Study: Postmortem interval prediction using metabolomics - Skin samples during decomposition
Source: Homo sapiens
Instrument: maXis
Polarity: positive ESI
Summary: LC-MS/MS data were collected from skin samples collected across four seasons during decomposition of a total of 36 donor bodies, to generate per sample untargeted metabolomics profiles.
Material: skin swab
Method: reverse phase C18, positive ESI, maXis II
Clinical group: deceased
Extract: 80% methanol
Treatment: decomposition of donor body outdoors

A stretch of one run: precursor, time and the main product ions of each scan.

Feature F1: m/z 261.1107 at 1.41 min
261.111 -> 1000
125.098 -> 47
118.976 -> 15

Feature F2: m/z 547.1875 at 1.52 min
337.103 -> 1000
338.101 -> 151
233.078 -> 109
338.042 -> 42
349.028 -> 26
339.100 -> 26
337.012 -> 25
365.151 -> 22
356.205 -> 21
234.091 -> 20

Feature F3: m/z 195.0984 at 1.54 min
195.095 -> 1000
133.092 -> 257

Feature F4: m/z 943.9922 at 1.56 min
943.998 -> 1000
480.472 -> 112
461.047 -> 94
507.518 -> 61
233.079 -> 54
677.976 -> 49
923.048 -> 40
774.996 -> 37
501.465 -> 35
924.813 -> 21

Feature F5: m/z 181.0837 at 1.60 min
181.083 -> 1000
159.969 -> 84
149.094 -> 46
95.044 -> 41
113.973 -> 40
162.166 -> 37
165.161 -> 34
106.034 -> 26
173.989 -> 19
177.974 -> 17

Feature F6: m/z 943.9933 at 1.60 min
943.986 -> 1000
471.905 -> 73
543.904 -> 69
369.889 -> 47
606.973 -> 47
237.957 -> 46
441.953 -> 42
649.072 -> 42
664.990 -> 42
338.014 -> 34

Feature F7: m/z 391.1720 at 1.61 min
233.080 -> 1000
233.033 -> 125
234.086 -> 110
183.105 -> 101
149.018 -> 93
211.071 -> 84
99.119 -> 77
237.131 -> 71
222.068 -> 53
235.880 -> 22

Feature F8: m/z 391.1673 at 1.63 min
233.077 -> 1000
167.014 -> 187
345.067 -> 137
377.018 -> 135
172.094 -> 133
371.229 -> 115
234.013 -> 113
193.155 -> 111
322.051 -> 102
149.034 -> 82

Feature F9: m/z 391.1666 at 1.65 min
233.073 -> 1000
234.070 -> 213
261.152 -> 177
247.110 -> 174
261.075 -> 174
180.964 -> 165
127.044 -> 159
167.031 -> 131
389.243 -> 131
273.064 -> 104

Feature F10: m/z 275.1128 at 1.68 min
259.078 -> 1000
235.961 -> 833
247.004 -> 800
233.013 -> 767
203.104 -> 733
258.088 -> 683
203.131 -> 367

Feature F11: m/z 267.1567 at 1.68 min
267.159 -> 1000
191.140 -> 171
265.220 -> 159
215.195 -> 150
247.253 -> 118
92.995 -> 59
234.176 -> 50

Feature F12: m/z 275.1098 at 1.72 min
259.111 -> 1000
217.099 -> 787
240.111 -> 734
197.089 -> 713
251.061 -> 702
163.114 -> 596
273.149 -> 553
256.122 -> 532
247.051 -> 489
233.738 -> 351

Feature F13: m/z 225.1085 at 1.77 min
225.108 -> 1000
197.120 -> 133
191.122 -> 87
156.045 -> 81

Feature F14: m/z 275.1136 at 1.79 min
275.114 -> 1000
105.035 -> 193
251.074 -> 193
138.046 -> 188
100.067 -> 156
257.099 -> 151
207.066 -> 148
215.024 -> 138
88.079 -> 132
102.046 -> 132

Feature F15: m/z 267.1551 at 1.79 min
267.157 -> 1000
265.138 -> 174
249.154 -> 151
265.070 -> 130
105.033 -> 105
189.051 -> 102
232.096 -> 82
223.085 -> 56
253.055 -> 46

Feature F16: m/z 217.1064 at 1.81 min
217.110 -> 1000
93.069 -> 373
174.142 -> 283
211.966 -> 269
209.076 -> 231
131.964 -> 165
215.018 -> 165
139.039 -> 141

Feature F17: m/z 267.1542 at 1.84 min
203.097 -> 1000
249.145 -> 794
251.225 -> 759
177.098 -> 725
207.202 -> 310

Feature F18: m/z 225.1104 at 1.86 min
225.108 -> 1000
105.028 -> 168
183.059 -> 127
207.137 -> 114
207.061 -> 88
202.951 -> 69

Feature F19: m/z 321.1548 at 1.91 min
321.156 -> 1000
303.141 -> 362
303.092 -> 151
304.141 -> 95
202.061 -> 67
164.934 -> 53
163.117 -> 50
182.082 -> 40
101.039 -> 38
274.105 -> 38

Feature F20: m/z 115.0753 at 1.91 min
115.078 -> 1000
114.048 -> 306

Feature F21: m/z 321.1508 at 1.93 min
321.151 -> 1000
303.144 -> 524
303.079 -> 87
247.047 -> 42
215.026 -> 41
304.134 -> 39
265.115 -> 37
253.105 -> 35
311.034 -> 34
303.042 -> 32

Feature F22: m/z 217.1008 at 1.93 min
217.102 -> 1000
183.096 -> 813
105.043 -> 400
215.018 -> 319
87.047 -> 298
105.027 -> 295
199.135 -> 261
200.106 -> 251
178.998 -> 210
109.081 -> 207

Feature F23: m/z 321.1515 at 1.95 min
321.148 -> 1000
303.145 -> 554
303.117 -> 151
319.132 -> 125
303.084 -> 80
285.082 -> 72
233.220 -> 59
261.074 -> 53
214.127 -> 51
199.046 -> 42

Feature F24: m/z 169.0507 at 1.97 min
169.052 -> 1000
141.055 -> 256
112.015 -> 116
142.146 -> 112
125.092 -> 107
151.042 -> 95
123.082 -> 60

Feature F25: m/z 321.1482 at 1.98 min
321.150 -> 1000
303.140 -> 397
292.073 -> 66
167.201 -> 66
137.003 -> 54
169.125 -> 49
269.098 -> 49
319.100 -> 49
319.227 -> 49
165.049 -> 45

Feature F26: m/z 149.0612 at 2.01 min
149.059 -> 1000
105.033 -> 305
105.003 -> 91
132.008 -> 42
109.075 -> 33

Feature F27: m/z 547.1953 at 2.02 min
337.104 -> 1000
233.076 -> 151
338.105 -> 133
365.147 -> 39
234.076 -> 37
339.107 -> 37
547.196 -> 23

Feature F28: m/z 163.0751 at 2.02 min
163.072 -> 1000
105.024 -> 408
107.071 -> 141
116.068 -> 136
152.063 -> 131

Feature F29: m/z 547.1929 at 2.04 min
337.104 -> 1000
338.108 -> 247
233.074 -> 184
338.061 -> 45
339.115 -> 34
337.028 -> 29
234.083 -> 20

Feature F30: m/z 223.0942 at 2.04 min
223.094 -> 1000
194.099 -> 240
175.986 -> 179
182.042 -> 176
169.019 -> 156
201.038 -> 131
176.075 -> 126
170.029 -> 50

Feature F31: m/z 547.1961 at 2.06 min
337.106 -> 1000
338.103 -> 200
233.077 -> 122
384.112 -> 31
234.088 -> 22

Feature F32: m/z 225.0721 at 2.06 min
225.071 -> 1000
179.076 -> 59
190.124 -> 51
192.039 -> 51
95.088 -> 46
105.038 -> 44
123.051 -> 44
153.053 -> 40
207.143 -> 36
111.045 -> 35

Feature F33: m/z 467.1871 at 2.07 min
467.182 -> 1000
317.099 -> 84
233.086 -> 53
305.126 -> 53
239.092 -> 49
267.102 -> 43
305.204 -> 43
268.159 -> 42
225.073 -> 41
269.130 -> 41

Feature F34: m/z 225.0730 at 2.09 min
225.072 -> 1000
207.098 -> 96
137.048 -> 93
161.104 -> 82
209.161 -> 82
207.063 -> 81
207.140 -> 79
209.106 -> 76
197.051 -> 73
96.047 -> 61

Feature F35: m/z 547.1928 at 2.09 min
337.102 -> 1000
338.112 -> 175
233.074 -> 156
339.058 -> 31
234.085 -> 24
337.009 -> 24
336.988 -> 24

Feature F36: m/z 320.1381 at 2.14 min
261.128 -> 1000
303.140 -> 826
247.073 -> 391
262.063 -> 364
318.131 -> 304
204.031 -> 288
105.028 -> 277
237.116 -> 266
309.078 -> 245
149.064 -> 234

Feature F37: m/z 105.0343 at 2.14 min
105.032 -> 1000
105.063 -> 238
105.271 -> 60
105.231 -> 44

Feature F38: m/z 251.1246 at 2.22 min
251.125 -> 1000
96.086 -> 101
195.042 -> 82
234.156 -> 79
163.063 -> 77
184.057 -> 75
164.122 -> 72
229.035 -> 63
240.002 -> 59
229.069 -> 58

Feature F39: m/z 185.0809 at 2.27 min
185.079 -> 1000
153.054 -> 408
125.057 -> 122
154.058 -> 107
170.049 -> 101
151.089 -> 81
167.110 -> 80
169.091 -> 76
162.008 -> 61
153.081 -> 52

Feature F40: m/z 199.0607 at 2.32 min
155.070 -> 1000
140.049 -> 850
123.038 -> 403
113.103 -> 239
106.067 -> 232
139.030 -> 229
95.052 -> 212
181.056 -> 184
173.082 -> 174
181.156 -> 140

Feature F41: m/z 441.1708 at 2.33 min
233.080 -> 1000
441.171 -> 429
234.058 -> 169
307.060 -> 120
233.034 -> 118
371.123 -> 114
438.803 -> 109
249.045 -> 101
385.067 -> 94
251.123 -> 92

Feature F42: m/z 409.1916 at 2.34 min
409.193 -> 1000
391.191 -> 186
407.164 -> 54
193.015 -> 44
357.231 -> 36
407.128 -> 34
197.080 -> 31
205.079 -> 31
271.111 -> 30
317.061 -> 30

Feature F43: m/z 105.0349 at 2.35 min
105.035 -> 1000
105.072 -> 170

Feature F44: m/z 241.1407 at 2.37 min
241.137 -> 1000
223.098 -> 275
163.078 -> 217
151.031 -> 137
183.066 -> 135
223.135 -> 124
175.048 -> 122
189.119 -> 114
204.145 -> 114
207.142 -> 105

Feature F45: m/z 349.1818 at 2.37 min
185.077 -> 1000
347.161 -> 575
237.077 -> 552
164.915 -> 477
204.077 -> 470
324.034 -> 463
99.043 -> 455
165.053 -> 455
202.079 -> 455
183.060 -> 403

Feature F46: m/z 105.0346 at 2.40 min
105.034 -> 1000
105.071 -> 424

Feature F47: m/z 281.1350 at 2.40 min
281.132 -> 1000
177.129 -> 278
181.085 -> 226
265.157 -> 192
99.112 -> 181
249.033 -> 178
262.107 -> 178
247.082 -> 172
279.077 -> 172
258.986 -> 169

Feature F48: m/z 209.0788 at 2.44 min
209.077 -> 1000
149.060 -> 256
105.033 -> 100
193.078 -> 79
111.107 -> 71
109.063 -> 64
99.048 -> 63
191.105 -> 55
166.123 -> 52
198.869 -> 51

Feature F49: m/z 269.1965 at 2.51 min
269.194 -> 1000
112.087 -> 246
99.043 -> 49
251.118 -> 47
109.066 -> 44
113.091 -> 40
99.075 -> 37
167.066 -> 36
191.102 -> 33
267.154 -> 32

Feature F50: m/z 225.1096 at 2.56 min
225.108 -> 1000
207.153 -> 142
120.090 -> 63
209.159 -> 63
180.062 -> 56
139.078 -> 53
209.145 -> 51
109.051 -> 48
208.133 -> 47
208.067 -> 45

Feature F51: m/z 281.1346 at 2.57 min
265.259 -> 1000
265.144 -> 779
139.112 -> 631
245.208 -> 598
97.066 -> 590
111.087 -> 582
111.114 -> 582
263.135 -> 557
193.162 -> 549
149.065 -> 508

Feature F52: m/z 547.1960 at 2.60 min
337.103 -> 1000
338.111 -> 219
233.077 -> 122
234.077 -> 51
336.967 -> 36
261.109 -> 29
339.090 -> 24
307.121 -> 20

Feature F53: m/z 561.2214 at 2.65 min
387.134 -> 1000
249.066 -> 335
337.093 -> 277
388.140 -> 243
213.048 -> 195
231.055 -> 142
405.143 -> 141
389.134 -> 124
527.162 -> 101
195.022 -> 59

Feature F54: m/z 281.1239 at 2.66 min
239.067 -> 1000
263.130 -> 1000
121.084 -> 962
209.173 -> 936
101.056 -> 910
213.161 -> 897
231.053 -> 846
153.138 -> 833
177.128 -> 808
279.127 -> 795

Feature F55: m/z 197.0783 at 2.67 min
197.078 -> 1000
136.060 -> 97
179.119 -> 95
133.081 -> 82
178.087 -> 68
133.105 -> 66
195.095 -> 61
105.037 -> 59
125.062 -> 59
160.983 -> 33

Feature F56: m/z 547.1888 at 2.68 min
337.104 -> 1000
338.110 -> 237
481.271 -> 179
233.078 -> 109
365.114 -> 48
261.092 -> 47
339.127 -> 47
309.133 -> 37
339.097 -> 35
365.085 -> 31

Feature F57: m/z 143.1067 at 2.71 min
143.110 -> 1000
125.095 -> 824
97.100 -> 472
107.084 -> 288
83.087 -> 127
125.053 -> 68
83.100 -> 59
126.084 -> 52
120.041 -> 50
96.094 -> 42

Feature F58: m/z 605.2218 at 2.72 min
605.213 -> 1000
365.142 -> 271
366.140 -> 113
261.114 -> 100
293.137 -> 89
337.108 -> 72
291.126 -> 51
291.097 -> 49
259.034 -> 36
265.131 -> 36

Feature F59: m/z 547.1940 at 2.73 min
337.105 -> 1000
338.109 -> 186
233.081 -> 127
339.098 -> 46
234.083 -> 45
339.125 -> 39
261.111 -> 32
336.940 -> 26
351.041 -> 23
332.118 -> 22

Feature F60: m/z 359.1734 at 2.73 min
163.074 -> 1000
357.241 -> 107
199.069 -> 100
357.195 -> 91
177.041 -> 89
234.076 -> 77
207.096 -> 76
215.057 -> 76
233.079 -> 72
181.055 -> 69

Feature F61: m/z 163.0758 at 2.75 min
163.073 -> 1000
105.036 -> 444
91.055 -> 70
141.932 -> 59

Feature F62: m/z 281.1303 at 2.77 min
247.240 -> 1000
279.119 -> 979
165.083 -> 796
125.138 -> 763
125.091 -> 721
107.089 -> 699
125.060 -> 667
135.119 -> 667
246.215 -> 635
186.139 -> 613

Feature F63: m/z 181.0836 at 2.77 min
181.083 -> 1000
95.047 -> 95
164.102 -> 81
159.967 -> 64
148.056 -> 56

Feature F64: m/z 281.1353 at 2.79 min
281.134 -> 1000
263.237 -> 159
265.134 -> 142
97.104 -> 140
265.248 -> 140
265.227 -> 137
165.130 -> 129
101.054 -> 115
129.099 -> 113
166.041 -> 99

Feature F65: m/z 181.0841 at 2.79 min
95.051 -> 1000
105.035 -> 729
163.150 -> 657
108.084 -> 643
177.946 -> 457

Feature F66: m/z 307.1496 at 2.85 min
307.150 -> 1000
291.197 -> 153
250.178 -> 115
101.060 -> 105
169.063 -> 105
180.110 -> 76
89.064 -> 72
175.073 -> 69
247.079 -> 69
208.135 -> 68

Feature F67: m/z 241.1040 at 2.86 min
241.105 -> 1000
164.073 -> 179
225.109 -> 148
109.103 -> 92
199.090 -> 92
181.125 -> 91
181.044 -> 87
136.984 -> 81
112.055 -> 75
167.063 -> 72

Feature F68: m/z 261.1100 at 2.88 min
261.111 -> 1000
245.137 -> 121
227.132 -> 74
97.107 -> 49
245.102 -> 48
209.105 -> 47
171.090 -> 42
251.074 -> 37
183.137 -> 36
95.078 -> 36

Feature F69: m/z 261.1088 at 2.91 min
261.109 -> 1000
227.163 -> 185
227.127 -> 95
245.143 -> 72
182.105 -> 70
170.104 -> 66
235.062 -> 63
111.067 -> 57
160.098 -> 57
168.116 -> 56

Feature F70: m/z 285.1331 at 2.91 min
285.129 -> 1000
283.207 -> 443
211.094 -> 276
283.083 -> 276
185.073 -> 255
283.127 -> 217
139.118 -> 182
248.209 -> 182
137.057 -> 179
219.189 -> 164

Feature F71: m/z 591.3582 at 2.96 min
177.110 -> 1000
591.367 -> 711
267.161 -> 441
337.095 -> 433
338.116 -> 331
371.226 -> 300
161.997 -> 297
133.084 -> 285
203.130 -> 270
283.157 -> 270

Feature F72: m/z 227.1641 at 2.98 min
209.153 -> 1000
227.161 -> 677
127.114 -> 511
125.098 -> 190
109.101 -> 177
123.076 -> 143
127.076 -> 135
151.115 -> 127
210.156 -> 117
93.071 -> 110

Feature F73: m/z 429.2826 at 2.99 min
267.155 -> 1000
216.121 -> 205
185.115 -> 103
268.165 -> 100
267.090 -> 68
265.146 -> 62
219.103 -> 53
269.122 -> 48
163.116 -> 45
297.108 -> 42

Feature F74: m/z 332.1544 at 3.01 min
149.061 -> 1000
209.112 -> 139
313.209 -> 139
242.164 -> 123
158.111 -> 116
296.094 -> 113
121.031 -> 108
203.106 -> 93
127.105 -> 90
102.048 -> 89

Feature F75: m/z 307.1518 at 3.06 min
307.149 -> 1000
305.161 -> 90
291.184 -> 84
289.137 -> 59
291.227 -> 55
289.192 -> 51
185.055 -> 48
248.095 -> 46
305.032 -> 46
271.153 -> 44

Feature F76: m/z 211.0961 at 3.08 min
211.094 -> 1000
149.063 -> 129
105.035 -> 32
150.064 -> 26
175.115 -> 7
123.045 -> 6
96.089 -> 6
144.000 -> 5
185.077 -> 5
167.063 -> 5

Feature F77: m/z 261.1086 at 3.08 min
261.109 -> 1000
225.134 -> 89
225.153 -> 85
245.135 -> 61
227.120 -> 55
87.011 -> 42
207.137 -> 40
223.143 -> 39
123.076 -> 37
183.142 -> 37

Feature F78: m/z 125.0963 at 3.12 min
125.098 -> 1000
97.081 -> 198
115.968 -> 164
84.956 -> 154

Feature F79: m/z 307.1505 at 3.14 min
307.149 -> 1000
288.167 -> 65
143.103 -> 57
291.199 -> 55
147.123 -> 51
305.154 -> 47
305.226 -> 44
277.056 -> 43
283.037 -> 41
246.146 -> 40

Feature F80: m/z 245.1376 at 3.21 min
181.127 -> 1000
226.153 -> 805
182.124 -> 564
209.115 -> 523
229.144 -> 517
107.084 -> 450
139.111 -> 436
149.098 -> 409
227.044 -> 403
128.107 -> 396

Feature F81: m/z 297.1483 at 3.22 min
133.065 -> 1000
107.048 -> 678
191.105 -> 509
177.091 -> 374
279.147 -> 275
237.075 -> 251
91.047 -> 246
280.136 -> 236
152.110 -> 184
149.056 -> 182

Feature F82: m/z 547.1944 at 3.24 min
337.104 -> 1000
338.106 -> 194
233.078 -> 128
339.110 -> 32
234.082 -> 21

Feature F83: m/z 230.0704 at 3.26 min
105.033 -> 1000
230.071 -> 629
215.024 -> 586
197.010 -> 337
106.040 -> 271
150.065 -> 245
163.025 -> 189
160.991 -> 179
225.069 -> 158
149.062 -> 149

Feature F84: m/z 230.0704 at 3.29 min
105.034 -> 1000
197.013 -> 913
215.022 -> 609
230.069 -> 546
149.063 -> 292
216.028 -> 282
179.002 -> 266
207.056 -> 203
181.045 -> 177
225.072 -> 170

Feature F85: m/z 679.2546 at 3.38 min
365.134 -> 1000
337.106 -> 667
366.141 -> 346
338.109 -> 133
335.190 -> 72
365.032 -> 58
367.203 -> 44
365.193 -> 44
367.148 -> 36
363.173 -> 32

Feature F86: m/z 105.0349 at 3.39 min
105.033 -> 1000
88.922 -> 102

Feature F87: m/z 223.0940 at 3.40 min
223.093 -> 1000
205.113 -> 123
220.097 -> 113
119.081 -> 112
198.956 -> 110
207.077 -> 103
176.998 -> 78
207.093 -> 74
112.974 -> 68
127.079 -> 68

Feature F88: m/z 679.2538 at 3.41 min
365.135 -> 1000
337.105 -> 501
366.140 -> 196
338.109 -> 88
367.211 -> 58
335.168 -> 50
367.146 -> 37
338.074 -> 36
337.175 -> 31
351.182 -> 29

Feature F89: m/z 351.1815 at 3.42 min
293.121 -> 1000
235.093 -> 786
349.199 -> 667
333.205 -> 598
349.170 -> 531
236.098 -> 317
334.167 -> 307
216.129 -> 294
203.128 -> 215
334.221 -> 215

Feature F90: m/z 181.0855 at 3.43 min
181.088 -> 1000
105.035 -> 783
123.046 -> 252
105.010 -> 240
162.099 -> 204
122.959 -> 149
123.019 -> 136
163.116 -> 136
163.155 -> 120
121.079 -> 97

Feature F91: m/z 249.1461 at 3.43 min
249.145 -> 1000
129.054 -> 211
203.031 -> 166
188.128 -> 151
240.049 -> 141
233.145 -> 134
232.152 -> 122
136.124 -> 97
105.035 -> 79
216.060 -> 69

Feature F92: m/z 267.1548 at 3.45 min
262.076 -> 1000
179.111 -> 962
249.125 -> 937
148.070 -> 924
210.085 -> 760
99.038 -> 734
141.057 -> 709
196.995 -> 696
168.106 -> 658
123.040 -> 645

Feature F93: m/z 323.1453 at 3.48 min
323.145 -> 1000
321.168 -> 244
307.212 -> 103
125.055 -> 100
167.094 -> 95
197.084 -> 95
113.117 -> 92
166.127 -> 83
175.066 -> 80
289.089 -> 78

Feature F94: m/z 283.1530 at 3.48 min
281.179 -> 1000
281.232 -> 629
281.137 -> 588
153.078 -> 494
105.031 -> 488
265.237 -> 459
171.111 -> 423
113.053 -> 412
101.057 -> 406
177.155 -> 394

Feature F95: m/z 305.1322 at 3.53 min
305.133 -> 1000
267.050 -> 317
100.080 -> 265
179.149 -> 257
168.113 -> 249
261.105 -> 237
159.102 -> 233
164.062 -> 229
215.021 -> 229
179.003 -> 225

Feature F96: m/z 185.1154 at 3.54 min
185.113 -> 1000
111.035 -> 96
110.061 -> 93
121.101 -> 86
139.117 -> 81
95.084 -> 73
123.103 -> 60
169.113 -> 57
99.084 -> 56
149.083 -> 54

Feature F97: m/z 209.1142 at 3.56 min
209.113 -> 1000
149.058 -> 363
105.033 -> 168
109.067 -> 81
125.085 -> 72
128.076 -> 72
133.101 -> 71
99.044 -> 49
164.141 -> 49
191.101 -> 49

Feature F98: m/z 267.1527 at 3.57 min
123.043 -> 1000
169.093 -> 770
170.056 -> 750
169.075 -> 740
205.110 -> 720
97.062 -> 680
241.149 -> 680
209.116 -> 620
95.079 -> 600
231.138 -> 600

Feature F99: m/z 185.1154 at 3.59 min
185.114 -> 1000
163.103 -> 123
81.074 -> 120
167.106 -> 71
97.057 -> 60
181.097 -> 57
125.099 -> 53
85.028 -> 51
149.055 -> 51
178.967 -> 50

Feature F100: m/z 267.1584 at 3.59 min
231.061 -> 1000
164.804 -> 761
187.120 -> 739
249.152 -> 642
153.062 -> 630
143.102 -> 620
87.045 -> 565
264.837 -> 522
127.067 -> 500
135.086 -> 500
